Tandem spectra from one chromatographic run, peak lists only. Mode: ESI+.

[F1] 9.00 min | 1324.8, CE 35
strong (>30%): 1230.9
medium (5-30%): 1064.9 1077.8 1136.9 1158.9 1173.9 1208.8 1209.9 1210.9 1230.3 1246.8 1248.3 1249.2
weak (<5%): 801.0 805.0 867.9 912.9 970.9 989.1 1053.5 1085.3 1111.3 1125.1 1154.4 1174.8 1216.9 1245.8 1250.4

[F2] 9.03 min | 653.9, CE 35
strong (>30%): 539.1 540.0 559.1 560.0 634.9 635.9
medium (5-30%): 307.0 403.2 446.0 471.1 471.8 504.9 516.9 522.4 555.2 557.2 577.0 577.9 594.9 607.5 609.2 611.5 626.9 633.1 637.0
weak (<5%): 392.9 394.8 465.3

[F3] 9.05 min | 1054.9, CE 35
strong (>30%): 960.4 961.0 978.9
medium (5-30%): 794.9 866.7 884.7 939.6 940.8 958.9
weak (<5%): 812.5 826.7 888.7 919.1 977.8 980.9 996.2 996.9

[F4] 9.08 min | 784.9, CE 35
strong (>30%): 690.0 690.8
medium (5-30%): 597.2 618.8 670.2 671.0 688.7 708.4 709.0 740.7 766.0 766.9 768.1
weak (<5%): 486.2 525.3 535.4 577.2 599.2 605.8 646.8 653.7 672.0 675.8 693.0 696.7 720.8 726.9 765.2

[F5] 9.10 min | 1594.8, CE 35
strong (>30%): 1481.0 1500.7

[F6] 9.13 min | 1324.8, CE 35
strong (>30%): 1230.7
medium (5-30%): 1065.3 1095.1 1137.0 1173.7 1211.0 1248.4 1249.6
weak (<5%): 950.6 1064.6 1136.3 1158.9 1167.2 1191.7 1209.5 1228.5 1245.7

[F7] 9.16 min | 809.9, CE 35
strong (>30%): 791.9 792.9
medium (5-30%): 716.9 793.8 809.8
weak (<5%): 696.8 716.2 775.0

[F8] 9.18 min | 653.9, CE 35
strong (>30%): 539.9 559.1
medium (5-30%): 370.3 493.0 538.5 539.1 558.0 559.9 577.2 578.0 635.1 636.0 637.0
weak (<5%): 394.8 412.1 426.3 427.3 428.7 462.7 475.5 518.0 536.3 544.0 579.3 581.2 609.0 613.3 625.0

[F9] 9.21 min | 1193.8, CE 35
strong (>30%): 1006.0 1078.2 1079.1 1079.8 1099.0 1100.0 1135.9
medium (5-30%): 724.7 744.8 868.3 933.3 964.4 985.8 1006.9 1032.3 1081.7 1097.1 1117.6 1118.6 1138.6 1166.0 1174.9 1175.7 1176.5
weak (<5%): 1004.8 1049.7 1173.6

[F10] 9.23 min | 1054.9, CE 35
strong (>30%): 960.4 961.0 978.9
medium (5-30%): 794.7 866.8 939.9 940.9
weak (<5%): 808.2 812.6 888.7 958.7

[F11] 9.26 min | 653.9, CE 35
strong (>30%): 540.1 558.9 560.0 634.9 636.0 645.1
medium (5-30%): 299.9 371.1 442.9 444.9 457.1 464.9 466.1 482.7 488.1 489.1 504.7 522.8 539.2 557.2 561.8 576.7 594.6 595.8 602.5 609.2 621.7 651.0

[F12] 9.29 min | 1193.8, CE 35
strong (>30%): 1004.5 1054.9 1079.0 1080.0 1098.8 1099.9
medium (5-30%): 617.3 713.2 950.8 965.2 970.5 1005.9 1066.9 1076.3 1077.8 1081.4 1082.9 1096.9 1138.7 1150.0 1156.2 1174.8

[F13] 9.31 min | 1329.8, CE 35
strong (>30%): 1069.1 1100.8 1140.8 1196.9 1214.9 1216.7 1233.4 1234.5 1235.5 1252.4 1310.9
medium (5-30%): 958.9 988.8 1035.0 1079.7 1082.5 1083.6 1162.7 1190.1 1195.2 1220.3 1257.9

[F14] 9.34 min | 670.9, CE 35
strong (>30%): 577.1 652.8
medium (5-30%): 485.1 487.0 492.9 505.1 522.7 557.2 576.2 594.9
weak (<5%): 328.9 411.1 413.1 500.4 501.6 573.7 613.0 627.0 653.5 654.5 670.8

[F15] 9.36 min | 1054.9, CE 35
strong (>30%): 960.4 961.0 978.8
medium (5-30%): 866.8
weak (<5%): 794.8 812.8 884.7 888.9 939.4 940.2 940.9 958.6

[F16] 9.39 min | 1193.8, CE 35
strong (>30%): 1078.9 1099.0 1100.0 1176.3
medium (5-30%): 648.8 719.2 933.6 952.9 1005.2 1006.3 1056.8 1060.8 1079.6 1080.8 1139.1 1147.4 1158.0 1174.7 1193.7
weak (<5%): 930.3 966.0 1097.1 1106.7 1158.8

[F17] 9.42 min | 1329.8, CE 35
strong (>30%): 1082.6 1214.9 1234.6 1236.0
medium (5-30%): 1050.6 1056.8 1101.5 1120.9 1137.3 1140.8 1167.5 1170.3 1178.6 1182.8 1215.8 1248.1 1253.1 1270.0 1292.5 1308.2
weak (<5%): 788.7 920.8 1102.7 1253.8

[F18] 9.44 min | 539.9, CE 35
strong (>30%): 522.8
medium (5-30%): 446.0 540.1
weak (<5%): 445.1

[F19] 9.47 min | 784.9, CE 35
strong (>30%): 671.1 690.7 691.3 709.0 765.8 766.7
medium (5-30%): 504.8 542.7 546.7 557.1 597.0 618.9 649.1 658.9 668.8 670.1 674.9 688.9 689.8 706.8 708.1 709.9 726.1 726.9 740.9 767.7
weak (<5%): 646.6 655.6

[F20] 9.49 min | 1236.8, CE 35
strong (>30%): 990.8 992.6 1008.7 1010.7 1086.9 1104.6 1142.0 1142.9
medium (5-30%): 959.1 993.3 1009.4 1027.3 1028.9 1049.0 1086.2 1121.6 1122.4 1124.6 1182.9 1200.3 1218.9
weak (<5%): 915.1 1007.6 1123.1 1125.2 1139.4 1165.1 1236.9

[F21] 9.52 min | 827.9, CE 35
strong (>30%): 697.9 713.9 715.0 734.9 792.0 809.9 811.1 812.0
medium (5-30%): 640.0 641.0 696.7 715.7 716.7 731.5 732.6 733.2 734.0 751.5 752.8 808.2
weak (<5%): 620.4 624.7 645.0 679.2 754.8 783.8 784.9 793.0

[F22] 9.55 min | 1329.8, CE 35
strong (>30%): 1141.2 1175.9 1176.6 1215.0 1235.0
medium (5-30%): 848.8 962.9 1068.9 1094.7 1143.3 1198.2 1216.0 1218.1 1233.9 1235.8 1293.7 1310.7

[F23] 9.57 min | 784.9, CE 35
strong (>30%): 690.1 690.9
medium (5-30%): 540.9 542.8 613.9 618.2 642.1 646.7 670.0 670.9 707.5 708.8 740.9 741.7 766.2 766.9 768.1
weak (<5%): 376.0 441.4 504.8 541.9 549.7 575.8 597.4 632.9 642.9 656.1 784.6

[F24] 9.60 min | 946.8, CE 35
strong (>30%): 811.0 852.3 853.0
medium (5-30%): 477.3 633.2 664.7 666.6 759.1 829.3 831.7 869.5 870.8 874.7 889.0 929.4
weak (<5%): 329.1 521.1 573.0 599.9 687.1 718.8 734.6 760.9 828.6 847.1 898.8 904.2 928.4

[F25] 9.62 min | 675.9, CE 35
strong (>30%): 580.8 581.9
medium (5-30%): 545.0 561.6 579.5 597.9 598.7 599.8 658.1
weak (<5%): 486.5 544.4 562.3 562.9 583.1 657.1 659.0 675.9

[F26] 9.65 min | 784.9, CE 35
strong (>30%): 669.9 690.4 691.1 767.7
medium (5-30%): 486.7 562.7 597.7 618.7 636.7 668.8 671.2 672.8 674.1 686.9 688.0 688.8 696.0 708.0 708.8 711.1 726.0 740.7 741.6 758.8 766.9 784.9
weak (<5%): 727.4 776.0

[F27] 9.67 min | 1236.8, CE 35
strong (>30%): 990.8 1086.8 1105.1 1142.9
medium (5-30%): 935.1 993.0 1009.1 1010.7 1048.7 1104.4 1121.7 1122.7 1142.2 1217.5 1236.5
weak (<5%): 896.0 955.9 976.8 1007.1 1008.0 1011.6 1048.0 1216.4

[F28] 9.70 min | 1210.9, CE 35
strong (>30%): 1116.3 1117.0
medium (5-30%): 819.0 950.9 1003.0 1022.7 1040.7 1097.0 1134.7 1139.1
weak (<5%): 968.7 1000.7 1044.7 1056.7 1062.8 1077.8 1079.4 1095.6 1120.3 1133.6 1135.5 1136.1 1152.6 1153.8 1175.3 1192.1

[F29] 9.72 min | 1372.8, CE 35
strong (>30%): 1278.3
medium (5-30%): 1091.0 1110.7 1112.7 1125.8 1126.4 1147.7 1183.9 1202.7 1238.1 1257.6 1277.1 1279.1 1283.8 1296.8 1301.0 1326.5 1328.2 1372.9

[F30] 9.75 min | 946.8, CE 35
strong (>30%): 811.0 852.7 870.7
medium (5-30%): 664.2 716.9 759.2 777.0 781.2 810.3 815.3 825.1 832.6 834.1 853.4 869.1 888.7 927.0 928.3 928.9
weak (<5%): 614.9 637.1 641.8 643.8 674.4 775.8 827.2 855.6 930.2

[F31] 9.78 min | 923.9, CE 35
strong (>30%): 808.9 828.9 829.9 847.5 905.9 907.0
medium (5-30%): 620.3 640.8 716.4 734.8 735.7 751.0 753.4 758.2 763.9 777.4 791.0 803.2 807.0 810.1 828.1 839.2 851.6 863.2 887.3 887.9 904.6 924.1

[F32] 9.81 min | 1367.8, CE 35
strong (>30%): 1272.9
medium (5-30%): 918.8 1025.0 1103.2 1104.4 1106.7 1120.8 1138.9 1157.1 1158.9 1176.3 1179.0 1179.9 1194.8 1197.7 1230.3 1252.5 1253.6 1270.8 1273.9 1291.8 1295.0 1331.0
weak (<5%): 1009.1 1087.3 1248.5 1254.6 1348.7

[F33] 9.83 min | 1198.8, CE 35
strong (>30%): 1084.8 1104.6
medium (5-30%): 844.7 915.2 968.9 1010.0 1010.9 1025.1 1029.3 1047.5 1065.6 1067.3 1083.9 1102.8 1103.8 1105.2 1108.2 1122.7
weak (<5%): 768.9 971.9 990.9 1008.5 1031.1 1032.1 1048.2 1123.7 1127.1 1140.1

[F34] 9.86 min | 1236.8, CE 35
strong (>30%): 991.0 992.8 1086.7 1104.7 1142.2 1142.8
medium (5-30%): 717.0 882.7 968.6 1008.4 1010.6 1028.4 1048.3 1050.9 1065.0 1066.5 1085.5 1106.5 1122.1 1123.0 1140.5 1143.6 1200.6 1218.8
weak (<5%): 898.8 976.4 1045.8 1052.8

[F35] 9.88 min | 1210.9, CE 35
strong (>30%): 1116.8
medium (5-30%): 928.3 950.8 968.9 1022.8 1040.4 1058.4 1061.1 1096.5 1134.8 1137.0 1151.9
weak (<5%): 792.9 981.7 1002.3 1003.1 1045.1 1097.3 1136.3 1191.7

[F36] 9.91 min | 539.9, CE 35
strong (>30%): 522.8
medium (5-30%): 446.0
weak (<5%): 445.2

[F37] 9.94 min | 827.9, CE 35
strong (>30%): 714.3 715.1 732.9 734.6 810.2 810.8 811.7
medium (5-30%): 516.9 569.1 633.9 639.9 696.2 697.6 698.3 713.4 716.1 735.4 752.0 752.7 774.9 783.1 783.8 791.7 793.2 809.3 827.6
weak (<5%): 644.9 684.3

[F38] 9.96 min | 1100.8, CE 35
strong (>30%): 914.9 1008.8
medium (5-30%): 914.1 987.9 988.9 1007.2 1008.0 1026.3 1047.6 1066.1
weak (<5%): 766.8 789.7 861.2 874.1 874.9 894.0 932.1 952.9 966.7 1005.6 1024.9 1027.1 1044.7 1081.5 1084.8

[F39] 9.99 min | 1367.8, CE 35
strong (>30%): 1272.7 1273.8
medium (5-30%): 714.0 856.2 1023.2 1138.8 1178.6 1196.8 1201.4 1218.4 1235.8 1253.0 1290.7 1305.0
weak (<5%): 1024.9 1064.9 1106.7 1180.1 1282.2 1291.8

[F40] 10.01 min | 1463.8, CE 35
strong (>30%): 1180.9 1326.2 1349.3 1368.6 1369.7 1430.6
medium (5-30%): 1274.7 1276.1 1293.1 1386.5 1388.8

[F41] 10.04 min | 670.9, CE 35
strong (>30%): 576.4 577.1
medium (5-30%): 429.1 433.0 483.0 505.0 579.1 594.1 594.9 652.2 653.0 654.3 670.8
weak (<5%): 436.5 492.9 503.9 510.0 522.3 532.7 555.3 556.3 569.1 574.9 596.8 598.5 644.2 668.0 668.7

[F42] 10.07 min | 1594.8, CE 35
strong (>30%): 1330.1 1480.8 1500.6

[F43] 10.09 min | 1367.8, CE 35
strong (>30%): 1272.8
medium (5-30%): 1042.9 1139.1 1178.6 1196.7 1200.7 1218.5 1235.0 1252.8 1272.1 1273.8
weak (<5%): 911.5 1121.4 1137.9 1151.0 1157.3 1197.7 1230.2 1249.4 1253.8 1271.1 1289.0

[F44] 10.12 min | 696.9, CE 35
strong (>30%): 602.8 678.8
medium (5-30%): 584.9 696.8
weak (<5%): 509.1 583.1 604.8 620.7

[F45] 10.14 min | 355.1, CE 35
strong (>30%): 267.0
medium (5-30%): 284.9
weak (<5%): 269.1 339.2

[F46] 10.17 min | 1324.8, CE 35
strong (>30%): 1230.8
medium (5-30%): 970.8 992.7 1064.9 1136.1 1136.9 1158.9 1188.8 1207.3 1209.8 1230.1 1249.0
weak (<5%): 898.9 1043.2 1078.0 1116.5 1134.4 1145.8 1154.5 1156.0 1208.8 1228.7 1238.7 1248.1 1250.0 1271.2 1324.7

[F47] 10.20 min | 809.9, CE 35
strong (>30%): 791.9 792.9
medium (5-30%): 716.9 810.0
weak (<5%): 774.9 793.8

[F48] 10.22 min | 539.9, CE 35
strong (>30%): 522.8
medium (5-30%): 445.9
weak (<5%): 428.8 445.1

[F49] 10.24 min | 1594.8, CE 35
strong (>30%): 1498.4 1500.8
medium (5-30%): 1406.0

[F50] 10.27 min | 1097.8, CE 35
strong (>30%): 982.9 1002.7 1003.9
medium (5-30%): 870.1 909.9 1005.0 1020.8 1079.0 1079.6
weak (<5%): 698.0 723.8 778.6 850.7 855.3 869.2 880.0 908.8 930.8 979.2 1000.6 1006.0 1009.1 1021.6 1023.1

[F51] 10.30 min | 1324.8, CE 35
strong (>30%): 1230.5 1231.1
medium (5-30%): 876.5 969.9 1065.0 1136.8 1191.5 1209.8 1210.9 1248.2 1249.1 1249.7
weak (<5%): 898.8 1042.9 1052.6 1087.2 1095.0 1119.2 1134.2 1153.9 1155.1 1158.7 1174.1 1187.6 1188.9 1287.6 1288.6 1303.6

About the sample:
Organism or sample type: Homo sapiens
MS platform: Thermo LTQ XL
This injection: method: gel loaded with 2ug_Protein; fraction: gel slice K; treatment: exercise on treadmill; material: sweat; chromatography: Reversed phase; Easy-Spray PepMap 50µm x 150µm, 100Å, 2µm
Dataset: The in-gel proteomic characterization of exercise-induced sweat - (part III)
